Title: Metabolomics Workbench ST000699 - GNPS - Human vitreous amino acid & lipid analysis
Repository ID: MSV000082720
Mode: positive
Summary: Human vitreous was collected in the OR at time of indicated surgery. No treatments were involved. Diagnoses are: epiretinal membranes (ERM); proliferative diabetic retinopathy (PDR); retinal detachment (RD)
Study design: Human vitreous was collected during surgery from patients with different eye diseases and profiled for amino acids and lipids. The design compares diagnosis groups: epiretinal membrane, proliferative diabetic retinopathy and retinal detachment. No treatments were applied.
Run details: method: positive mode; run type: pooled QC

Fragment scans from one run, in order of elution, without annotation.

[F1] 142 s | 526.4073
major:
508.367 185.076 184.073
moderate:
186.077 105.110 104.107
minor:
524.694 343.311 124.999 86.096

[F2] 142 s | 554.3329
major:
554.333 537.191 377.093
moderate:
546.358 503.248 496.335 487.273 481.130 433.162 371.104 355.068 321.029 104.106
minor:
534.681 494.166 384.178 281.056 266.994 262.077 203.010 184.073 147.019

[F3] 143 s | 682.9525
major:
622.338
moderate:
554.834 554.337
minor:
623.339 605.200 562.314 506.293 104.106

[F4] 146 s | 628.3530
major:
628.353 546.355 487.281
moderate:
611.480 465.234 415.252 346.019
minor:
611.457 593.476 568.328 467.414 177.111 133.088 104.106 89.061

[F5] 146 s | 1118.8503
major:
524.370
moderate:
1118.847 546.356

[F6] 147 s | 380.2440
major:
321.210
moderate:
339.220 339.183 222.146 193.142
minor:
337.173 238.137 199.026 185.010 170.994

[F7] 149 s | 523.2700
major:
523.273 403.213
moderate:
481.228 463.228 421.228 59.062
minor:
505.429 184.073

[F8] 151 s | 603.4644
major:
603.466 321.209
moderate:
339.219

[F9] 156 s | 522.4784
major:
522.472 184.071
moderate:
504.363 487.426 487.255 449.131 437.186 404.212 378.268 350.230 327.246 88.113
minor:
504.417 403.202 178.146

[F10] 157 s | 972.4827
major:
637.304
moderate:
972.483 654.331 581.242

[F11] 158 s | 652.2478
major:
635.291
moderate:
643.318 592.331
minor:
644.328 579.246 322.221 184.076

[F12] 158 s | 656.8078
major:
639.311 583.248
moderate:
637.304 582.246 581.244
minor:
656.809 527.186 526.182

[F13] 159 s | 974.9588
major:
974.961 659.288 637.306
moderate:
654.330 639.313 638.309 581.240
minor:
966.443 640.317

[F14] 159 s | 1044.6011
major:
654.332 637.304
moderate:
1044.611 408.367
minor:
581.242 391.342 391.285

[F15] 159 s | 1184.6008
major:
1184.602 531.275
moderate:
548.301
minor:
637.304 397.202

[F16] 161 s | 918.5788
major:
918.574 637.304
moderate:
581.240
minor:
531.274

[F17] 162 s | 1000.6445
major:
364.341 347.314 151.096
moderate:
1000.638
minor:
637.306

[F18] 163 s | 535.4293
major:
518.278 518.223 475.290 414.959 119.083
moderate:
518.430 475.238 475.229 440.130 432.974 431.211 398.051 256.970 134.069 133.074 120.092
minor:
500.371 251.023 104.110

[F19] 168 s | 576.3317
major:
576.332 531.273
moderate:
411.180 397.207 263.125 119.084
minor:
559.290 133.061

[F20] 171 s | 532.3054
major:
119.086
moderate:
412.183 398.208 264.131 263.128 133.065 120.090
minor:
397.202 308.123 307.117 235.147 134.068

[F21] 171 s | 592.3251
major:
575.466 433.152 377.090
moderate:
592.326 557.456
minor:
575.283 539.441 521.427 403.355 387.358 321.029

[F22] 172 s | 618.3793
major:
618.377 88.113
minor:
531.270 119.086

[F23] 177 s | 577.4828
major:
559.469 532.275
moderate:
560.317 541.458 523.449 463.371 435.155 434.151 413.267 398.211 263.123 119.085
minor:
560.254 531.263 523.471 415.344 405.367 401.327 391.358 378.093 185.114 120.090

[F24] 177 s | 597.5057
major:
562.490 455.136 281.248 59.062
moderate:
580.497 579.493 579.435 561.485 544.482 537.278 526.473 404.362 403.208 317.266 299.256 263.234
minor:
595.377 561.508 555.324 543.473 450.361 279.225

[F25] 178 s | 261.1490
major:
160.000 158.993 99.982 98.975
moderate:
160.034 158.012 141.006 141.001 140.005 116.985 98.986
minor:
201.070 201.028 177.037 177.013 142.033 54.987

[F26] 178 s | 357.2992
major:
338.966 265.252 121.104
moderate:
339.346 255.958 247.236 214.976 135.119 97.104 83.087
minor:
88.114 69.080

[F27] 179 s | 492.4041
major:
475.293 102.128
moderate:
419.233 363.171 320.327 307.107
minor:
475.371 475.339 474.335 439.359 419.249 338.342

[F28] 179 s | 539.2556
major:
539.250
moderate:
231.077 175.016 159.079
minor:
521.427 483.184 405.208 372.953 312.917 131.086 107.054

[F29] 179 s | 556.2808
major:
539.254 373.100 357.068
moderate:
521.142 372.100 371.101 356.067 355.069 283.050 281.052 268.998 266.996 225.062 223.065 159.079
minor:
539.149 483.198 299.087 297.083 267.997 224.062 209.022

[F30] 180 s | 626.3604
major:
626.359
moderate:
88.112
minor:
609.256 591.450 521.205 465.383 457.142 236.162 133.092

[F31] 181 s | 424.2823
major:
424.282 237.149
moderate:
422.264 407.334 389.343 266.149 239.150
minor:
222.119 177.117 133.089

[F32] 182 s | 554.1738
major:
371.102 355.070
moderate:
554.180 297.081 281.051 266.998 223.065
minor:
537.147 519.143 445.112 341.017 299.061 285.010 225.042 207.031

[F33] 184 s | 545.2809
major:
545.279 435.171 229.003
moderate:
355.275 183.041
minor:
384.312 379.103 356.287 165.030

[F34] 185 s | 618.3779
major:
618.374 88.113
moderate:
531.268
minor:
616.384 559.170 339.243 338.217 337.230 228.194 119.092 88.075

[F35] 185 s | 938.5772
major:
531.271
moderate:
938.586 391.285
minor:
553.252 548.294 408.307 397.199 250.172 119.084

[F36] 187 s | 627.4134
major:
627.411 219.174
moderate:
610.401 434.370
minor:
433.367 168.074

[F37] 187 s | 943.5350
major:
553.256
moderate:
943.525 599.452 413.267
minor:
837.402 599.472

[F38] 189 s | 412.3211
major:
352.313 275.258
moderate:
412.318 395.346 395.291 377.342 351.307 330.246 107.070
minor:
395.265 89.060

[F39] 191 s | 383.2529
major:
323.225
moderate:
383.253 341.236

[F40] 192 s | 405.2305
major:
405.226 323.225
moderate:
364.255 345.181 341.237
minor:
382.254 345.225 345.212 237.229 149.021

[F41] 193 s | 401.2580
major:
341.245 323.226
minor:
383.269

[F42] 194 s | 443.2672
major:
323.226
moderate:
443.266 383.248 341.236 327.225 309.208
minor:
401.259 324.227

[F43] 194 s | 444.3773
major:
444.377 324.229 59.063
moderate:
384.252 342.239 323.223 310.211
minor:
402.254 384.272 383.245 360.252 341.233 328.225 327.218 309.208

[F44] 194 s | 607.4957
major:
607.495 323.224
moderate:
341.238 219.173
minor:
359.264

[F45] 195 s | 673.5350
major:
673.530 329.243
moderate:
613.506 367.280
minor:
631.510 613.402 389.263

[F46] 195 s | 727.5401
major:
667.516
moderate:
607.494 443.268 383.250 323.225 309.211
minor:
727.542 625.508 341.236 327.218

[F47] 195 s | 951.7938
major:
667.515
moderate:
951.792 891.769 607.494
minor:
685.530 323.225

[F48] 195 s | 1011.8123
major:
1011.812 667.519
moderate:
951.782 951.713 727.549

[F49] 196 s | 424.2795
major:
323.224
moderate:
341.235 237.146
minor:
383.247 266.150

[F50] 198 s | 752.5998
major:
408.307 391.285
moderate:
752.605 362.306 266.175 250.179 221.175
minor:
367.241 220.163 184.073 167.033 149.022

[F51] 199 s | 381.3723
major:
260.958
moderate:
381.370 216.980 102.123

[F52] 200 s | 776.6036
major:
391.284
moderate:
776.601 279.158 149.023
minor:
261.147 167.033

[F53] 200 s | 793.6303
major:
793.619 408.306 391.282 221.172
moderate:
776.610 733.430 733.378 386.324 362.297 266.167 250.177 244.188 228.190 149.023
minor:
776.625 775.575 731.472 421.342 403.364 279.157 220.175 167.031

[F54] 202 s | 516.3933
major:
355.285 327.253
minor:
127.111

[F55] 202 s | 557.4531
major:
557.455
moderate:
59.063
minor:
540.295 539.452 539.430 522.423 497.283 496.957 456.357 455.332 437.314 413.259 374.124 337.212 332.920 256.963 167.073 89.064

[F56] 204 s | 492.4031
major:
492.401 102.128
moderate:
475.298 419.234 363.172
minor:
411.091 397.081 307.110 251.046

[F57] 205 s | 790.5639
major:
790.559
moderate:
772.550 184.073
minor:
177.090

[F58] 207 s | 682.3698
major:
682.375 665.374 665.334 531.274 237.170 119.084 59.063
moderate:
640.181 637.336 637.318 622.186 622.171 614.193 608.266 545.256 531.253 441.188 429.180 411.197 397.187 307.119 133.064

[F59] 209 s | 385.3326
major:
385.333
moderate:
368.361 324.960 220.973
minor:
95.084 59.068 59.060

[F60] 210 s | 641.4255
major:
641.420 219.173
moderate:
583.416
minor:
606.527 568.544 458.421 251.173
